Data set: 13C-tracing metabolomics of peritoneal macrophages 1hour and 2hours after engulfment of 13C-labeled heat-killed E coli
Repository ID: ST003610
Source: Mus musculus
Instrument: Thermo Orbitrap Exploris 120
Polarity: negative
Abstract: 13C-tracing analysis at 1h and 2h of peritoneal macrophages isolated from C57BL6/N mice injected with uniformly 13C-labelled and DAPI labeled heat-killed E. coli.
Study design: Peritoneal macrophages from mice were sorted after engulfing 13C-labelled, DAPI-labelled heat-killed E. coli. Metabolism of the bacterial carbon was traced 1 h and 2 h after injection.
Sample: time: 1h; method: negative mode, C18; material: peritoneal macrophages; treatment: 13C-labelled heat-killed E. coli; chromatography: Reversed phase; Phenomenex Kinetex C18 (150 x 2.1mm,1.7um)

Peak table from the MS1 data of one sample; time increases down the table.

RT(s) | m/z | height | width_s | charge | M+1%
201 | 389.292 | 2.1e5 | 4 | - | -
201 | 115.921 | 9.6e4 | 4 | - | -
201 | 148.994 | 8.4e4 | 2 | - | -
201 | 417.172 | 1.7e5 | 4 | - | -
201 | 125.900 | 1.5e5 | 2 | - | -
201 | 306.196 | 8.3e4 | 2 | - | -
201 | 615.371 | 8.1e4 | 2 | - | -
201 | 284.268 | 7.3e4 | 2 | - | -
201 | 837.486 | 6.9e4 | 2 | - | -
201 | 765.527 | 5.7e5 | 17 | - | -
201 | 161.914 | 2.4e5 | 18 | - | -
201 | 389.325 | 2.1e5 | 8 | - | -
201 | 699.478 | 1.2e5 | 3 | - | -
201 | 671.298 | 1.1e5 | 4 | - | -
201 | 166.994 | 1.0e5 | 7 | - | -
201 | 407.061 | 8.4e4 | 2 | - | -
201 | 443.225 | 8.4e4 | 2 | - | -
201 | 741.527 | 6.8e4 | 2 | - | -
201 | 134.897 | 2.6e5 | 3 | - | -
201 | 681.543 | 2.2e5 | 7 | - | -
201 | 539.326 | 9.5e4 | 4 | - | -
201 | 91.816 | 8.7e4 | 17 | - | -
201 | 752.523 | 7.6e4 | 2 | - | -
202 | 336.966 | 9.1e4 | 2 | - | -
202 | 525.357 | 7.7e4 | 3 | - | -
202 | 761.534 | 1.5e5 | 4 | - | -
202 | 266.151 | 1.4e5 | 6 | - | -
202 | 730.567 | 9.2e4 | 4 | - | -
202 | 592.337 | 8.3e4 | 2 | - | -
202 | 830.587 | 8.0e4 | 2 | - | -
202 | 864.575 | 6.8e4 | 2 | - | -
202 | 367.273 | 3.0e5 | 2 | - | -
202 | 255.088 | 1.0e5 | 5 | - | -
202 | 202.076 | 7.9e4 | 3 | - | -
202 | 281.249 | 7.8e4 | 6 | - | -
202 | 402.143 | 1.3e5 | 5 | - | -
202 | 698.513 | 8.9e4 | 2 | - | -
202 | 834.529 | 8.5e4 | 6 | - | -
203 | 134.897 | 3.4e5 | 2 | - | -
203 | 229.067 | 1.0e5 | 5 | - | -
203 | 761.581 | 8.9e4 | 2 | - | -
203 | 484.331 | 8.8e4 | 3 | - | -
203 | 587.324 | 8.3e4 | 2 | - | -
203 | 458.261 | 7.5e4 | 2 | - | -
203 | 785.670 | 6.6e4 | 2 | - | -
203 | 509.394 | 1.1e5 | 3 | - | -
203 | 288.072 | 8.9e4 | 3 | - | -
203 | 547.236 | 8.2e4 | 4 | - | -
203 | 299.045 | 8.1e4 | 2 | - | -
203 | 595.370 | 6.6e4 | 3 | - | -
203 | 813.546 | 5.9e4 | 1 | - | -
203 | 654.461 | 4.8e5 | 31 | - | -
203 | 705.581 | 1.2e5 | 9 | - | -
203 | 536.406 | 1.2e5 | 4 | - | -
203 | 147.019 | 8.8e4 | 3 | - | -
203 | 75.009 | 8.3e4 | 1 | - | -
203 | 823.562 | 8.2e4 | 3 | - | -
204 | 650.306 | 1.0e5 | 2 | - | -
204 | 353.200 | 1.0e5 | 6 | - | -
204 | 451.291 | 9.1e4 | 4 | - | -
204 | 565.245 | 8.5e4 | 4 | - | -
204 | 118.970 | 6.9e4 | 3 | - | -
204 | 389.292 | 2.3e5 | 7 | - | -
204 | 367.246 | 2.3e5 | 6 | - | -
204 | 337.018 | 1.2e5 | 5 | - | -
204 | 365.237 | 1.2e5 | 5 | - | -
204 | 736.530 | 1.1e5 | 4 | - | -
204 | 847.440 | 9.8e4 | 1 | - | -
204 | 902.522 | 6.9e4 | 4 | - | -
204 | 688.581 | 1.7e5 | 3 | - | -
204 | 309.174 | 1.5e5 | 5 | - | -
204 | 761.515 | 1.1e5 | 13 | - | -
204 | 178.913 | 1.0e5 | 3 | - | -
204 | 677.449 | 8.6e4 | 3 | - | -
204 | 703.597 | 6.1e4 | 3 | - | -
204 | 156.866 | 1.8e5 | 11 | - | -
204 | 127.341 | 1.5e5 | 6 | - | -
204 | 521.219 | 1.2e5 | 7 | - | -
204 | 327.180 | 9.6e4 | 3 | - | -
204 | 781.475 | 9.2e4 | 2 | - | -
204 | 759.618 | 8.7e4 | 4 | - | -
205 | 365.289 | 1.2e5 | 5 | - | -
205 | 216.857 | 9.4e4 | 7 | - | -
205 | 601.355 | 3.4e5 | 38 | - | -
205 | 214.859 | 2.6e5 | 16 | - | -
205 | 94.981 | 1.3e5 | 31 | - | -
205 | 125.900 | 9.5e4 | 3 | - | -
205 | 846.637 | 8.1e4 | 2 | - | -
205 | 825.580 | 6.4e4 | 3 | - | -
205 | 539.391 | 1.6e5 | 4 | - | -
205 | 660.381 | 1.3e5 | 17 | - | -
205 | 343.181 | 9.0e4 | 2 | - | -
205 | 805.476 | 8.0e4 | 2 | - | -
205 | 370.262 | 3.1e5 | 15 | - | -
205 | 822.558 | 1.6e5 | 7 | - | -
205 | 392.317 | 1.3e5 | 8 | - | -
205 | 526.203 | 1.2e5 | 11 | - | -
205 | 712.988 | 6.4e4 | 2 | - | -
206 | 821.649 | 4.1e5 | 27 | 1 | 70
206 | 525.374 | 2.6e5 | 13 | 1 | 42
206 | 377.299 | 2.3e5 | 6 | - | -
206 | 91.317 | 2.1e5 | 8 | - | -
206 | 759.509 | 1.8e5 | 22 | - | -
206 | 580.360 | 1.3e5 | 9 | - | -
206 | 445.256 | 1.3e5 | 16 | - | -
206 | 581.401 | 1.2e5 | 4 | - | -
206 | 378.294 | 1.2e5 | 8 | - | -
206 | 739.533 | 1.2e5 | 12 | - | -
206 | 849.455 | 1.2e5 | 3 | - | -
206 | 97.328 | 1.1e5 | 5 | - | -
206 | 591.334 | 2.0e5 | 10 | - | -
206 | 770.529 | 1.7e5 | 5 | - | -
206 | 513.303 | 1.3e5 | 4 | - | -
206 | 792.553 | 1.1e5 | 17 | - | -
206 | 844.481 | 1.0e5 | 11 | - | -
206 | 471.274 | 9.5e4 | 4 | - | -
206 | 765.567 | 8.7e4 | 2 | - | -
206 | 115.921 | 7.3e4 | 2 | - | -
206 | 83.025 | 4.5e5 | 1 | - | -
206 | 82.972 | 1.2e5 | 8 | - | -
206 | 521.397 | 1.1e5 | 4 | - | -
206 | 518.281 | 1.0e5 | 3 | - | -
206 | 835.533 | 8.2e4 | 2 | - | -
206 | 587.324 | 9.5e4 | 14 | - | -
206 | 371.138 | 8.1e4 | 2 | - | -
206 | 415.211 | 7.0e4 | 2 | - | -
207 | 114.949 | 2.7e5 | 28 | - | -
207 | 699.478 | 1.3e5 | 3 | - | -
207 | 305.216 | 1.0e5 | 4 | - | -
207 | 375.285 | 8.8e4 | 3 | - | -
207 | 125.900 | 7.4e4 | 2 | - | -
207 | 737.517 | 2.6e5 | 8 | - | -
207 | 773.634 | 1.9e5 | 14 | - | -
207 | 461.349 | 9.8e4 | 6 | - | -
207 | 407.060 | 9.2e4 | 5 | - | -
207 | 311.982 | 9.0e4 | 3 | - | -
207 | 277.058 | 8.8e4 | 8 | - | -
207 | 866.547 | 8.2e4 | 2 | - | -
207 | 686.470 | 8.0e4 | 2 | - | -
207 | 275.049 | 7.9e4 | 9 | - | -
207 | 757.572 | 7.6e4 | 2 | - | -
207 | 367.246 | 2.6e5 | 5 | - | -
207 | 611.329 | 1.6e5 | 8 | - | -
207 | 871.691 | 1.3e5 | 8 | - | -
207 | 798.558 | 1.3e5 | 5 | - | -
207 | 580.360 | 1.0e5 | 6 | - | -
207 | 126.905 | 1.0e5 | 7 | - | -
207 | 140.986 | 8.4e4 | 4 | - | -
207 | 698.513 | 8.1e4 | 2 | - | -
207 | 700.529 | 7.8e4 | 8 | - | -
207 | 662.378 | 7.2e4 | 2 | - | -
207 | 618.486 | 6.9e4 | 4 | - | -
208 | 256.846 | 1.2e5 | 15 | - | -
208 | 501.248 | 9.5e4 | 2 | - | -
208 | 929.606 | 8.8e4 | 2 | - | -
208 | 398.258 | 7.7e4 | 2 | - | -
208 | 65.482 | 7.3e4 | 1 | - | -
208 | 345.174 | 9.1e4 | 8 | - | -
208 | 631.365 | 7.6e4 | 2 | - | -
208 | 659.057 | 6.3e4 | 3 | - | -
208 | 365.251 | 5.5e5 | 13 | - | -
208 | 369.268 | 4.5e5 | 2 | - | -
208 | 655.455 | 3.9e5 | 35 | - | -
208 | 174.840 | 1.3e5 | 2 | - | -
208 | 151.874 | 1.1e5 | 16 | - | -
208 | 538.396 | 1.0e5 | 2 | - | -
208 | 160.868 | 8.5e4 | 3 | - | -
208 | 778.576 | 8.2e4 | 4 | - | -
208 | 758.575 | 7.4e4 | 5 | - | -
208 | 670.300 | 1.7e5 | 8 | - | -
208 | 824.575 | 1.5e5 | 5 | - | -
208 | 713.426 | 1.3e5 | 5 | - | -
208 | 97.328 | 9.7e4 | 2 | - | -
208 | 341.161 | 6.9e4 | 2 | - | -
209 | 602.357 | 1.4e5 | 4 | - | -
209 | 505.206 | 1.3e5 | 15 | - | -
209 | 770.570 | 1.1e5 | 6 | - | -
209 | 115.921 | 8.0e4 | 2 | - | -
209 | 819.594 | 7.1e4 | 5 | - | -
209 | 75.284 | 2.5e5 | 27 | - | -
209 | 389.325 | 1.9e5 | 4 | - | -
209 | 762.508 | 9.2e4 | 6 | - | -
209 | 877.510 | 7.9e4 | 2 | - | -
209 | 78.919 | 6.2e5 | 34 | - | -
209 | 446.242 | 4.4e5 | 37 | - | -
209 | 757.524 | 2.9e5 | 29 | - | -
209 | 681.553 | 2.4e5 | 19 | - | -
209 | 804.472 | 1.4e5 | 12 | - | -
209 | 470.261 | 1.3e5 | 28 | - | -
209 | 423.145 | 1.1e5 | 8 | - | -
209 | 536.406 | 1.0e5 | 4 | - | -
209 | 575.248 | 7.9e4 | 8 | - | -
209 | 313.165 | 7.5e4 | 2 | - | -
209 | 572.328 | 5.1e5 | 58 | - | -
209 | 669.298 | 3.6e5 | 42 | - | -
209 | 389.294 | 2.4e5 | 5 | - | -
209 | 611.384 | 2.0e5 | 9 | - | -
209 | 134.891 | 1.4e5 | 2 | - | -
209 | 712.486 | 1.2e5 | 2 | - | -
209 | 112.015 | 1.0e5 | 2 | - | -
209 | 97.328 | 1.0e5 | 3 | - | -
209 | 834.529 | 1.0e5 | 9 | - | -
209 | 715.512 | 9.9e4 | 3 | - | -
209 | 178.913 | 8.3e4 | 3 | - | -
209 | 819.496 | 6.8e4 | 2 | - | -
210 | 134.898 | 2.2e5 | 2 | - | -
210 | 704.569 | 1.7e5 | 11 | - | -
210 | 411.234 | 1.5e5 | 7 | - | -
210 | 866.548 | 1.0e5 | 2 | - | -
210 | 202.076 | 9.3e4 | 7 | - | -
210 | 160.937 | 2.7e5 | 2 | - | -
210 | 266.151 | 1.2e5 | 6 | - | -
210 | 673.965 | 9.9e4 | 4 | - | -
210 | 813.547 | 9.1e4 | 4 | - | -
210 | 410.294 | 6.9e4 | 2 | - | -
210 | 80.280 | 6.7e4 | 5 | - | -
210 | 281.129 | 9.1e4 | 4 | - | -
211 | 369.268 | 4.8e5 | 3 | - | -
211 | 681.543 | 2.0e5 | 7 | - | -
211 | 437.305 | 2.5e5 | 15 | - | -
211 | 93.001 | 8.3e4 | 4 | - | -
211 | 481.115 | 7.5e4 | 2 | - | -
211 | 439.301 | 1.8e5 | 15 | - | -
211 | 864.448 | 9.8e4 | 2 | - | -
211 | 103.040 | 8.9e4 | 5 | - | -
211 | 229.067 | 8.6e4 | 2 | - | -
211 | 222.125 | 6.6e4 | 2 | - | -
211 | 702.543 | 6.4e4 | 3 | - | -
211 | 101.024 | 5.8e4 | 2 | - | -
211 | 83.025 | 4.6e5 | 1 | - | -
211 | 648.308 | 1.8e5 | 15 | - | -
211 | 752.558 | 7.1e4 | 2 | - | -
211 | 701.537 | 7.0e4 | 2 | - | -
211 | 525.357 | 6.4e4 | 2 | - | -
211 | 65.482 | 6.2e4 | 4 | - | -
212 | 160.937 | 2.4e5 | 2 | - | -
212 | 88.004 | 1.2e5 | 12 | - | -
212 | 125.900 | 1.2e5 | 6 | - | -
212 | 240.081 | 1.1e5 | 18 | - | -
212 | 129.056 | 7.0e4 | 3 | - | -
212 | 808.563 | 1.4e5 | 22 | - | -
212 | 152.884 | 9.8e4 | 11 | - | -
212 | 379.082 | 7.4e4 | 2 | - | -
212 | 429.245 | 7.2e4 | 4 | - | -
212 | 518.281 | 6.7e4 | 4 | - | -
212 | 187.098 | 9.5e4 | 3 | - | -
212 | 404.140 | 9.3e4 | 2 | - | -
212 | 255.088 | 9.2e4 | 2 | - | -
212 | 75.009 | 7.8e4 | 2 | - | -
212 | 127.001 | 6.0e4 | 3 | - | -
212 | 134.898 | 2.5e5 | 1 | - | -
212 | 75.284 | 2.4e5 | 7 | - | -
212 | 929.605 | 9.6e4 | 4 | - | -
213 | 365.250 | 5.0e5 | 10 | - | -
213 | 367.246 | 2.7e5 | 5 | - | -
213 | 389.292 | 2.3e5 | 4 | - | -
213 | 524.381 | 2.3e5 | 25 | - | -
213 | 474.388 | 2.2e5 | 9 | - | -
213 | 91.317 | 2.1e5 | 2 | - | -
213 | 629.369 | 1.7e5 | 4 | - | -
213 | 134.891 | 1.6e5 | 5 | - | -
213 | 160.911 | 9.7e4 | 1 | - | -
213 | 539.326 | 9.3e4 | 9 | - | -
213 | 112.015 | 9.0e4 | 2 | - | -
213 | 898.489 | 7.3e4 | 2 | - | -
213 | 823.646 | 2.2e5 | 9 | - | -
213 | 753.589 | 1.5e5 | 11 | - | -
213 | 202.970 | 1.4e5 | 18 | - | -
213 | 147.019 | 1.3e5 | 8 | - | -
213 | 597.368 | 1.1e5 | 2 | - | -
213 | 730.567 | 1.0e5 | 11 | - | -
213 | 367.216 | 8.6e4 | 4 | - | -
213 | 804.575 | 8.2e4 | 4 | - | -
213 | 471.274 | 7.6e4 | 4 | - | -
213 | 178.913 | 7.4e4 | 3 | - | -
213 | 343.995 | 7.4e4 | 3 | - | -
213 | 237.098 | 7.0e4 | 2 | - | -
213 | 827.566 | 6.1e4 | 3 | - | -
213 | 746.561 | 1.3e5 | 9 | - | -
213 | 818.529 | 1.3e5 | 13 | - | -
213 | 866.547 | 1.0e5 | 4 | - | -
213 | 299.045 | 7.2e4 | 5 | - | -
214 | 420.153 | 2.8e5 | 16 | - | -
214 | 91.317 | 1.9e5 | 4 | - | -
214 | 770.529 | 1.5e5 | 5 | - | -
214 | 716.524 | 1.1e5 | 2 | - | -
214 | 774.636 | 9.8e4 | 8 | - | -
214 | 141.936 | 9.1e4 | 4 | - | -
214 | 289.070 | 2.3e5 | 4 | - | -
214 | 864.575 | 8.2e4 | 5 | - | -
214 | 501.247 | 7.1e4 | 2 | - | -
214 | 752.589 | 3.6e5 | 23 | - | -
214 | 114.936 | 2.2e5 | 3 | - | -
214 | 776.553 | 1.9e5 | 4 | - | -
214 | 733.434 | 1.6e5 | 4 | - | -
214 | 682.546 | 1.6e5 | 12 | - | -
214 | 127.341 | 1.5e5 | 2 | - | -
214 | 336.966 | 1.1e5 | 2 | - | -
214 | 753.548 | 7.8e4 | 2 | - | -
214 | 804.472 | 1.4e5 | 3 | - | -
214 | 778.576 | 9.9e4 | 4 | - | -
214 | 902.522 | 8.0e4 | 4 | - | -
214 | 277.057 | 6.9e4 | 4 | - | -
215 | 80.917 | 6.0e5 | 23 | - | -
215 | 525.201 | 2.8e5 | 20 | - | -
215 | 112.999 | 1.5e5 | 3 | - | -
215 | 589.518 | 1.2e5 | 2 | - | -
215 | 699.478 | 1.0e5 | 6 | - | -
215 | 415.211 | 9.8e4 | 2 | - | -
215 | 481.115 | 7.9e4 | 2 | - | -
215 | 828.486 | 6.9e4 | 3 | - | -
215 | 523.350 | 3.5e5 | 3 | 1 | 40
215 | 756.530 | 3.3e5 | 24 | - | -
215 | 68.174 | 2.1e5 | 2 | - | -
215 | 823.582 | 1.7e5 | 13 | - | -
215 | 381.240 | 1.4e5 | 8 | - | -
215 | 351.252 | 1.2e5 | 2 | - | -
215 | 806.487 | 1.1e5 | 6 | - | -
215 | 75.395 | 1.1e5 | 22 | - | -
215 | 75.506 | 1.0e5 | 29 | - | -
215 | 852.505 | 1.0e5 | 2 | - | -
215 | 470.261 | 9.7e4 | 2 | - | -
215 | 65.482 | 8.0e4 | 4 | - | -
215 | 68.285 | 8.0e4 | 1 | - | -
215 | 650.521 | 7.7e4 | 2 | - | -
215 | 567.536 | 5.5e5 | 2 | 1 | 30
215 | 445.372 | 5.3e5 | 3 | 1 | 37
215 | 775.549 | 5.1e5 | 6 | - | -
215 | 70.816 | 1.3e5 | 2 | - | -
215 | 411.234 | 1.2e5 | 5 | - | -
215 | 121.016 | 1.2e5 | 11 | - | -
215 | 823.441 | 1.1e5 | 5 | - | -
215 | 411.288 | 1.1e5 | 5 | - | -
215 | 526.377 | 1.1e5 | 5 | - | -
215 | 650.306 | 1.0e5 | 15 | - | -
215 | 589.469 | 3.2e5 | 3 | 1 | 48
215 | 329.270 | 2.8e5 | 3 | - | -
215 | 587.356 | 1.9e5 | 7 | - | -
215 | 573.323 | 1.7e5 | 9 | - | -
215 | 402.163 | 1.5e5 | 2 | - | -
215 | 817.623 | 1.3e5 | 3 | 1 | 73
215 | 345.175 | 1.2e5 | 9 | - | -
215 | 91.816 | 9.1e4 | 10 | - | -
215 | 248.973 | 8.7e4 | 6 | - | -
215 | 263.950 | 8.4e4 | 2 | - | -
215 | 284.263 | 8.4e4 | 2 | - | -
215 | 575.248 | 8.3e4 | 3 | - | -
216 | 341.223 | 3.0e5 | 3 | - | -
216 | 351.231 | 1.7e5 | 7 | - | -
216 | 343.220 | 1.4e5 | 3 | - | -
216 | 734.436 | 1.1e5 | 4 | - | -
216 | 930.608 | 8.6e4 | 2 | - | -
216 | 781.474 | 8.4e4 | 2 | - | -
216 | 846.438 | 8.2e4 | 2 | - | -
216 | 822.558 | 1.2e5 | 7 | - | -
216 | 82.972 | 1.1e5 | 3 | - | -
216 | 581.401 | 1.1e5 | 12 | - | -
216 | 381.249 | 1.1e5 | 3 | - | -
216 | 395.239 | 8.2e4 | 3 | - | -
216 | 765.568 | 7.9e4 | 2 | - | -
216 | 614.358 | 7.4e4 | 3 | - | -
216 | 447.235 | 1.9e5 | 8 | - | -
216 | 547.235 | 1.1e5 | 5 | - | -
217 | 159.942 | 2.3e5 | 5 | - | -
217 | 369.268 | 3.8e5 | 6 | - | -
217 | 383.256 | 1.3e5 | 27 | - | -
217 | 119.933 | 8.5e4 | 7 | - | -
217 | 814.517 | 7.8e4 | 1 | - | -
217 | 352.206 | 7.3e4 | 2 | - | -
217 | 630.370 | 7.1e4 | 1 | - | -
217 | 537.394 | 2.2e5 | 12 | - | -
217 | 402.144 | 1.3e5 | 2 | - | -
217 | 277.058 | 1.0e5 | 3 | - | -
217 | 521.219 | 8.7e4 | 5 | - | -
217 | 127.841 | 6.9e4 | 4 | - | -
218 | 344.170 | 2.9e5 | 5 | - | -
218 | 809.566 | 8.9e4 | 1 | - | -
218 | 470.261 | 7.5e4 | 3 | - | -
218 | 782.547 | 6.2e4 | 2 | - | -
218 | 307.195 | 1.4e5 | 24 | - | -
218 | 309.280 | 1.3e5 | 2 | - | -
218 | 518.281 | 8.7e4 | 4 | - | -
218 | 754.551 | 8.5e4 | 2 | - | -
218 | 641.572 | 8.1e4 | 3 | - | -
218 | 91.317 | 1.7e5 | 2 | - | -
218 | 705.581 | 1.1e5 | 6 | 1 | 71
218 | 665.316 | 9.3e4 | 2 | - | -
218 | 573.485 | 6.7e4 | 3 | - | -
218 | 700.529 | 6.3e4 | 2 | - | -
218 | 509.386 | 3.5e5 | 3 | - | -
218 | 681.543 | 2.9e5 | 2 | - | -
218 | 75.284 | 2.6e5 | 5 | - | -
218 | 160.937 | 2.2e5 | 6 | - | -
218 | 758.527 | 1.9e5 | 6 | - | -
218 | 876.507 | 1.7e5 | 5 | 1 | 48
218 | 127.341 | 1.5e5 | 7 | - | -
218 | 288.073 | 1.5e5 | 6 | - | -
218 | 538.396 | 1.3e5 | 10 | - | -
218 | 798.557 | 1.2e5 | 8 | - | -
218 | 833.631 | 1.1e5 | 3 | - | -
